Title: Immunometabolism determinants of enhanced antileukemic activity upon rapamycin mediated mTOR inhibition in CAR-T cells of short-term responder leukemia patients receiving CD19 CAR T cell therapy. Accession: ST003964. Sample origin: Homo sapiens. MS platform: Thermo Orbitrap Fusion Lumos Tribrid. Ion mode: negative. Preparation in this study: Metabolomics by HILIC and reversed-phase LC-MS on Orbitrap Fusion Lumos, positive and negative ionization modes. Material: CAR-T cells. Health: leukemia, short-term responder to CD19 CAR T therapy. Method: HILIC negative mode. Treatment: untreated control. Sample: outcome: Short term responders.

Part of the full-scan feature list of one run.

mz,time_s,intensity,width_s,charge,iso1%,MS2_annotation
155.0018,398,1.5e6,6,-,-,
122.9759,399,6.6e6,4,-,-,C2H3O4S-
94.9808,400,8.3e5,49,-,-,CH3O3S-
87.0088,401,5.7e6,6,-,-,C3H3O3-
87.0089,403,5.1e6,4,-,-,C3H3O3-
141.0170,404,1.6e6,10,-,-,
158.9391,409,5.0e6,14,-,-,
87.0088,410,4.5e6,10,-,-,C3H3O3-
141.0170,412,1.6e6,8,-,-,
112.9856,413,9.8e6,19,-,-,C2F3O2-
116.9286,413,5.1e6,2,-,-,
122.9758,413,5.1e6,2,-,-,C2H3O4S-
236.1055,414,7.4e5,335,-,-,
155.0018,417,1.7e6,19,-,-,
87.0088,418,4.0e6,6,-,-,C3H3O3-
260.0710,419,6.7e5,130,-,-,C9H14N3O4S-
141.0170,420,1.8e6,11,-,-,
119.0170,421,1.3e6,109,-,-,
87.0090,423,3.7e6,2,-,-,C3H3O3-
158.9391,424,3.6e6,5,-,-,
155.0018,424,1.6e6,9,-,-,
73.0295,424,9.1e5,353,-,-,
87.0088,428,3.4e6,10,-,-,C3H3O3-
112.9856,433,6.9e6,5,-,-,C2F3O2-
155.0018,433,1.4e6,5,-,-,
117.0193,435,6.8e5,68,-,-,
141.0170,436,1.5e6,5,-,-,
87.0088,438,2.6e6,18,-,-,C3H3O3-
155.0018,439,1.3e6,34,-,-,
141.0170,439,1.5e6,3,1,3,
240.9697,441,7.8e5,24,1,6,
217.0030,442,1.9e6,42,-,-,
234.9759,443,1.1e6,30,-,-,
141.0170,444,1.4e6,4,-,-,
141.0170,448,1.5e6,4,-,-,
141.0170,452,1.3e6,30,-,-,
157.0367,459,3.3e6,9,1,4,
112.9856,460,5.3e6,14,-,-,C2F3O2-
112.9856,473,4.5e6,31,-,-,C2F3O2-
151.0262,481,2.0e6,6,1,6,
